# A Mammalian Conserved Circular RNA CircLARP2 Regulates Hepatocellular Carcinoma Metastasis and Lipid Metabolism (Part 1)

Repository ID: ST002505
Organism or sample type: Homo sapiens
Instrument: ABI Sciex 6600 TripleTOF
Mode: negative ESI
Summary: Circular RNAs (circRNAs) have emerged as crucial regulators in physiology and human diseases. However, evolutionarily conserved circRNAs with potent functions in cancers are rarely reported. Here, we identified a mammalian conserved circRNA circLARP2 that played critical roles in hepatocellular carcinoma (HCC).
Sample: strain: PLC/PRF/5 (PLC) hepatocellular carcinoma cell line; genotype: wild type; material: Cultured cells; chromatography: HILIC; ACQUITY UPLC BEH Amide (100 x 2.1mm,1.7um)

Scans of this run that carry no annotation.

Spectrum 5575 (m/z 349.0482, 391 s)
strong (>30%): 154.061 154.071 162.016 181.049 78.954 93.042 113.019 171.005 187.038 247.064

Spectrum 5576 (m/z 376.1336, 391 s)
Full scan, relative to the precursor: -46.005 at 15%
strong (>30%): 179.048 155.044 238.085 59.015 96.011 111.058 134.049 153.065 155.051 176.043

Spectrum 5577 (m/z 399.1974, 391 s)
strong (>30%): 176.040 114.052 118.051
medium (5-30%): 111.062 136.050 154.056 177.040 195.088 212.098 214.039

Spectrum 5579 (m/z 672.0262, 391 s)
strong (>30%): 111.021 305.021 328.041 346.051 522.021 536.948 552.139 574.105 609.994 628.991

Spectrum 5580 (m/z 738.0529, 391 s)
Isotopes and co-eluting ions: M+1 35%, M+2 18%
strong (>30%): 656.040 678.021
medium (5-30%): 635.035 672.030 678.061 111.018 154.061 542.963 635.049 657.031

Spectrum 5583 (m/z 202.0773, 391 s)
strong (>30%): 73.041 42.000 73.037 116.066 59.017 71.016 72.992 74.022 83.011 96.044

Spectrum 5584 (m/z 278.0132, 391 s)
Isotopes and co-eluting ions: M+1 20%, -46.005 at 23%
strong (>30%): 59.017 72.993 85.031 113.025 176.044 73.028 73.039 89.025 116.074 145.064

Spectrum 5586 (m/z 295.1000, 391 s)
strong (>30%): 154.063
medium (5-30%): 74.005 93.048 136.047 137.038 179.079
weak (<5%): 71.009 74.021 88.040 107.050

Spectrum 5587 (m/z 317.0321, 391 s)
strong (>30%): 111.022 134.046 78.956 135.050 154.061
medium (5-30%): 41.998 96.967 112.019 158.926 176.044

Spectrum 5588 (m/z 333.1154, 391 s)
strong (>30%): 171.007 152.997 78.960
medium (5-30%): 154.063 155.069 156.068 156.075 213.020 96.965 137.035

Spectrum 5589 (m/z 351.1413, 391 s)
strong (>30%): 154.059 171.007 78.960
medium (5-30%): 72.012 110.071 137.035 140.010 156.064 176.027 204.000

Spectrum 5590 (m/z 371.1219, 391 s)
strong (>30%): 78.959 154.061 371.123 59.014 72.994 114.034 168.047 195.057 85.030 90.024

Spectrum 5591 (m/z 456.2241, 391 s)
strong (>30%): 176.040 375.075 115.047 118.048 155.052 232.079 269.118 270.117 338.029 426.205

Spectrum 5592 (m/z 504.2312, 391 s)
strong (>30%): 179.050 134.048 154.061 186.132
medium (5-30%): 96.001 100.038 176.040 179.035 253.092 269.125

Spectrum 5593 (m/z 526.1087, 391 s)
strong (>30%): 328.044 176.055 182.013 300.043 370.195 483.085 505.198

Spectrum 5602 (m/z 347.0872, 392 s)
strong (>30%): 154.068
medium (5-30%): 93.049 136.056
weak (<5%): 59.011 61.988 93.041 95.011 101.023 110.068 134.046

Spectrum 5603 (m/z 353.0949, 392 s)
strong (>30%): 154.059 188.938 59.017 137.035 176.047
medium (5-30%): 71.015 155.064 176.053 188.953

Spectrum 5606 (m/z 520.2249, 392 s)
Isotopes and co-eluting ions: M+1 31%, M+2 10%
strong (>30%): 520.228 400.191
medium (5-30%): 283.093 370.165 430.192 503.185 113.022 193.035 209.097 238.122

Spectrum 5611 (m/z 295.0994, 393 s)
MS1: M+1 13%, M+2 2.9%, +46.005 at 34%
strong (>30%): 154.061
medium (5-30%): 118.051 137.038 145.061
weak (<5%): 93.044 158.125 179.082 180.063 41.998 67.032

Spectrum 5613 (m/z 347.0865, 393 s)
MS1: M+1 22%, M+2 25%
strong (>30%): 154.064
medium (5-30%): 171.007 93.045 78.958 137.030 152.999 155.065
weak (<5%): 108.054 109.043 110.072

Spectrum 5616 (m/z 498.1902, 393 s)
strong (>30%): 154.063
medium (5-30%): 343.119 155.072 155.058 179.058
weak (<5%): 93.042 136.047 137.035 155.048 228.095

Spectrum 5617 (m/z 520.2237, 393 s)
strong (>30%): 400.180 520.225
medium (5-30%): 154.056 287.129 313.151 317.147 343.111 370.165 400.208 203.094

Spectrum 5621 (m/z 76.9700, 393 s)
strong (>30%): 59.969
medium (5-30%): 76.969

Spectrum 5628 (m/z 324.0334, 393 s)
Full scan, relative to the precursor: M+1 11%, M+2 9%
strong (>30%): 70.032 143.042 148.005 158.132 74.025 87.005 98.023 110.071 116.039 140.015

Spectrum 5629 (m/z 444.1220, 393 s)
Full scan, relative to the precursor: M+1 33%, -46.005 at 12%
strong (>30%): 87.008 154.058 267.075 264.055 329.152 359.159
medium (5-30%): 129.017 176.047 249.062 329.167

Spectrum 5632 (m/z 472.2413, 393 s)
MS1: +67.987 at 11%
strong (>30%): 472.238 145.064 428.209 154.066 176.042 354.209 454.221
medium (5-30%): 115.043 154.054 201.054

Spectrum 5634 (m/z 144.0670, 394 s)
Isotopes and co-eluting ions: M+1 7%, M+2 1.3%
strong (>30%): 99.933

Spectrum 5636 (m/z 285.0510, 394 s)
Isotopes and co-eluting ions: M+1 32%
strong (>30%): 156.005 129.100
medium (5-30%): 72.006 78.954 88.033 157.126

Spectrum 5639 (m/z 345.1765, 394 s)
strong (>30%): 154.061 215.154 315.171
medium (5-30%): 78.958 100.037 141.021 145.098 154.070 158.128 210.035

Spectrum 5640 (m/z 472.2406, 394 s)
strong (>30%): 428.209 145.063 115.052 167.079 242.161 313.146 352.113
medium (5-30%): 73.040 116.052 146.046
